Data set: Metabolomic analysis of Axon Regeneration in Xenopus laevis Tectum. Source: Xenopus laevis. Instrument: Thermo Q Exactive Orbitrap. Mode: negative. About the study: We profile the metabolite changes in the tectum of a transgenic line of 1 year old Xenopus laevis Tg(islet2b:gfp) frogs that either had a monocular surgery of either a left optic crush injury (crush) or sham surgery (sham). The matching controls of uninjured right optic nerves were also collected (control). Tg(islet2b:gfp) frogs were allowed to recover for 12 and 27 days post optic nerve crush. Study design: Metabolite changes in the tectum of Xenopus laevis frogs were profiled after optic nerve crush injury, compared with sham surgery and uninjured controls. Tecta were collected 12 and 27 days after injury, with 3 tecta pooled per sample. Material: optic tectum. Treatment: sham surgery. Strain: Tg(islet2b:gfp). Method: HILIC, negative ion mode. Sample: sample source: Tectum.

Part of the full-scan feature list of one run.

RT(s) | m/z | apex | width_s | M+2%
232 | 191.8547 | 7.9e4 | 3 | -
232 | 287.1519 | 7.6e4 | 4 | -
232 | 228.9940 | 7.3e4 | 4 | -
232 | 421.2275 | 6.9e4 | 4 | -
232 | 204.9439 | 6.8e4 | 4 | -
232 | 386.0754 | 6.7e4 | 4 | -
232 | 209.8336 | 6.7e4 | 5 | -
232 | 293.1765 | 6.6e4 | 5 | -
232 | 172.0813 | 6.5e4 | 4 | -
232 | 182.8963 | 6.5e4 | 4 | -
232 | 126.9349 | 6.4e4 | 4 | -
232 | 172.1088 | 6.3e4 | 6 | -
232 | 134.0464 | 6.1e4 | 4 | -
232 | 185.8653 | 5.8e4 | 3 | -
232 | 524.2789 | 5.6e4 | 4 | -
232 | 179.9023 | 5.4e4 | 4 | -
232 | 789.5408 | 5.2e4 | 8 | -
232 | 336.0784 | 5.0e4 | 4 | -
232 | 159.8687 | 4.7e4 | 4 | -
232 | 250.1119 | 4.6e4 | 4 | -
232 | 284.0812 | 4.5e4 | 2 | -
232 | 236.0961 | 4.5e4 | 4 | -
232 | 328.1284 | 4.4e4 | 4 | -
232 | 227.7938 | 4.3e4 | 4 | -
232 | 222.0803 | 4.2e4 | 5 | -
232 | 75.0075 | 4.1e4 | 5 | -
232 | 321.1033 | 4.1e4 | 7 | -
232 | 110.9990 | 4.0e4 | 12 | -
232 | 139.0011 | 3.8e4 | 4 | -
232 | 145.9409 | 3.5e4 | 5 | -
232 | 181.8994 | 3.5e4 | 13 | -
232 | 566.3472 | 3.4e4 | 4 | -
232 | 241.7582 | 3.3e4 | 5 | -
232 | 128.9320 | 3.2e4 | 4 | -
232 | 129.0184 | 3.1e4 | 7 | -
232 | 268.0767 | 2.9e4 | 3 | -
232 | 418.0815 | 2.8e4 | 3 | -
232 | 188.9327 | 2.8e4 | 5 | -
232 | 209.0616 | 2.8e4 | 7 | -
232 | 433.2367 | 2.7e4 | 3 | -
232 | 789.5110 | 2.5e4 | 4 | -
232 | 87.7270 | 2.5e4 | 13 | -
232 | 267.9534 | 2.2e4 | 7 | -
232 | 87.7282 | 2.2e4 | 5 | -
232 | 87.7266 | 2.1e4 | 12 | -
232 | 87.7297 | 1.9e4 | 4 | -
232 | 70.6390 | 1.2e4 | 6 | -
233 | 107.9928 | 9.7e4 | 4 | -
233 | 180.9726 | 8.6e4 | 3 | -
233 | 118.0136 | 7.6e4 | 3 | -
233 | 94.9797 | 6.2e4 | 4 | -
233 | 248.9607 | 5.4e4 | 15 | -
233 | 102.9557 | 5.2e4 | 9 | -
233 | 194.9883 | 3.2e4 | 5 | -
233 | 540.3315 | 2.0e4 | 5 | -
233 | 789.5533 | 1.3e4 | 5 | -
234 | 164.8353 | 1.5e5 | 8 | -
237 | 162.9818 | 1.7e5 | 4 | -
237 | 259.8167 | 1.6e5 | 3 | -
237 | 135.9702 | 1.6e5 | 3 | -
237 | 178.8150 | 1.4e5 | 3 | -
237 | 176.8169 | 1.4e5 | 4 | -
237 | 151.0255 | 1.4e5 | 4 | -
237 | 345.1840 | 1.3e5 | 4 | -
237 | 421.2274 | 1.3e5 | 3 | -
237 | 264.1359 | 1.2e5 | 3 | -
237 | 203.7989 | 1.2e5 | 3 | -
237 | 185.8654 | 1.2e5 | 3 | -
237 | 68.9945 | 1.2e5 | 4 | -
237 | 231.9318 | 1.2e5 | 3 | -
237 | 293.1765 | 1.2e5 | 3 | -
237 | 126.9350 | 1.1e5 | 4 | -
237 | 159.8688 | 1.1e5 | 5 | -
237 | 244.9857 | 1.1e5 | 4 | -
237 | 125.8982 | 1.0e5 | 3 | -
237 | 206.0127 | 1.0e5 | 4 | -
237 | 142.8959 | 1.0e5 | 7 | -
237 | 228.9941 | 9.4e4 | 7 | -
237 | 144.9911 | 9.3e4 | 7 | -
237 | 245.9477 | 8.1e4 | 5 | -
237 | 227.7938 | 7.9e4 | 5 | -
237 | 213.8027 | 7.8e4 | 6 | -
237 | 91.0074 | 7.1e4 | 4 | -
237 | 211.8057 | 7.0e4 | 10 | -
237 | 139.0012 | 6.9e4 | 4 | -
237 | 328.1286 | 6.9e4 | 7 | -
237 | 182.8963 | 6.7e4 | 3 | -
237 | 165.8359 | 6.5e4 | 9 | -
237 | 126.8801 | 6.4e4 | 3 | -
237 | 159.8782 | 6.4e4 | 8 | -
237 | 214.8798 | 6.3e4 | 7 | -
237 | 182.9881 | 6.2e4 | 5 | -
237 | 127.8964 | 6.2e4 | 8 | -
237 | 222.8298 | 6.1e4 | 8 | -
237 | 158.0717 | 5.9e4 | 4 | -
237 | 194.9884 | 5.7e4 | 8 | -
237 | 268.1825 | 5.6e4 | 8 | -
237 | 182.0221 | 5.4e4 | 13 | -
237 | 161.0715 | 5.4e4 | 8 | -
237 | 336.0784 | 5.2e4 | 6 | -
237 | 162.9022 | 5.0e4 | 9 | -
237 | 188.8610 | 4.9e4 | 9 | -
237 | 267.0740 | 4.8e4 | 8 | -
237 | 153.9915 | 4.7e4 | 8 | -
237 | 314.1130 | 4.6e4 | 4 | -
237 | 386.0753 | 4.5e4 | 8 | -
237 | 168.9889 | 4.5e4 | 9 | -
237 | 344.9797 | 4.2e4 | 7 | -
237 | 230.0074 | 3.8e4 | 12 | -
237 | 524.2789 | 3.7e4 | 5 | -
237 | 169.8736 | 3.6e4 | 8 | -
237 | 144.8929 | 3.5e4 | 14 | -
237 | 128.8772 | 3.5e4 | 7 | -
237 | 776.5460 | 3.5e4 | 6 | -
237 | 538.3156 | 3.2e4 | 7 | -
237 | 144.0560 | 3.2e4 | 7 | -
237 | 248.8873 | 2.9e4 | 8 | -
237 | 174.8643 | 2.9e4 | 14 | -
237 | 500.2792 | 2.2e4 | 8 | -
237 | 265.1483 | 1.7e4 | 10 | -
238 | 219.0907 | 1.2e5 | 3 | -
238 | 157.8704 | 1.1e5 | 4 | -
238 | 381.1606 | 1.0e5 | 3 | 40
238 | 307.9610 | 1.0e5 | 7 | -
238 | 305.9637 | 7.4e4 | 9 | -
238 | 287.1517 | 7.3e4 | 4 | -
238 | 236.0961 | 6.6e4 | 7 | -
238 | 250.1119 | 6.5e4 | 7 | -
238 | 293.0897 | 6.0e4 | 8 | -
238 | 224.8268 | 5.5e4 | 4 | -
238 | 298.0968 | 5.4e4 | 7 | -
238 | 238.8584 | 5.4e4 | 8 | -
238 | 180.9726 | 5.1e4 | 4 | -
238 | 215.7997 | 4.3e4 | 9 | -
238 | 105.0174 | 4.1e4 | 7 | -
238 | 270.0655 | 4.0e4 | 8 | -
238 | 300.0972 | 4.0e4 | 7 | -
238 | 180.8123 | 3.8e4 | 9 | -
238 | 118.0038 | 3.7e4 | 6 | -
238 | 321.1032 | 3.5e4 | 9 | -
238 | 241.7580 | 3.5e4 | 6 | -
238 | 144.8941 | 3.2e4 | 7 | -
238 | 309.9588 | 3.0e4 | 9 | -
238 | 181.0362 | 3.0e4 | 14 | -
238 | 300.0317 | 3.0e4 | 9 | -
238 | 87.7260 | 2.6e4 | 4 | -
238 | 203.8442 | 2.6e4 | 6 | -
238 | 164.0041 | 2.5e4 | 12 | -
238 | 171.8704 | 2.5e4 | 5 | -
238 | 252.1090 | 2.2e4 | 14 | -
238 | 318.0876 | 1.9e4 | 9 | -
238 | 262.9765 | 1.9e4 | 8 | -
238 | 339.2004 | 1.4e4 | 10 | -
242 | 172.0924 | 1.5e5 | 6 | -
242 | 222.0802 | 8.1e4 | 7 | -
242 | 118.0136 | 7.3e4 | 7 | -
242 | 261.1442 | 7.1e4 | 8 | -
242 | 119.9928 | 5.6e4 | 8 | -
242 | 165.9987 | 2.8e4 | 9 | -
246 | 189.9310 | 1.5e5 | 4 | -
249 | 178.9767 | 1.2e5 | 14 | -
250 | 187.1065 | 1.5e5 | 6 | -
250 | 204.9437 | 1.4e5 | 12 | -
250 | 192.0509 | 1.0e5 | 9 | -
250 | 228.9940 | 1.0e5 | 8 | -
250 | 186.0014 | 9.6e4 | 7 | -
250 | 130.0136 | 8.2e4 | 9 | -
250 | 158.9778 | 7.4e4 | 8 | -
250 | 566.3469 | 7.1e4 | 3 | -
250 | 443.6789 | 7.0e4 | 15 | -
250 | 187.0970 | 6.6e4 | 4 | -
250 | 540.3313 | 5.2e4 | 9 | -
251 | 246.1248 | 1.6e5 | 7 | -
251 | 258.0467 | 1.2e5 | 6 | -
251 | 87.7284 | 8.8e4 | 7 | -
251 | 116.0342 | 7.9e4 | 8 | -
251 | 91.4909 | 7.2e4 | 13 | -
251 | 128.9319 | 5.9e4 | 10 | -
252 | 129.0547 | 1.6e5 | 8 | -
252 | 113.9878 | 1.5e5 | 6 | -
252 | 215.8683 | 1.4e5 | 4 | -
252 | 135.0302 | 1.4e5 | 9 | -
252 | 439.6845 | 1.4e5 | 5 | -
252 | 192.9284 | 1.3e5 | 9 | -
252 | 441.6815 | 1.3e5 | 7 | -
252 | 92.9736 | 1.3e5 | 7 | -
252 | 249.9420 | 1.2e5 | 6 | -
252 | 231.9315 | 8.7e4 | 5 | -
252 | 87.7290 | 7.8e4 | 7 | -
252 | 181.0809 | 7.3e4 | 7 | -
252 | 121.0284 | 6.8e4 | 6 | -
252 | 87.7254 | 6.1e4 | 12 | -
253 | 135.0289 | 1.2e5 | 8 | -
253 | 140.9851 | 1.1e5 | 8 | -
253 | 87.7264 | 9.5e4 | 8 | -
253 | 111.0188 | 8.1e4 | 5 | -
253 | 87.7236 | 7.7e4 | 7 | -
253 | 87.7297 | 7.6e4 | 9 | -
253 | 119.0339 | 6.8e4 | 8 | -
253 | 789.5406 | 6.5e4 | 14 | -
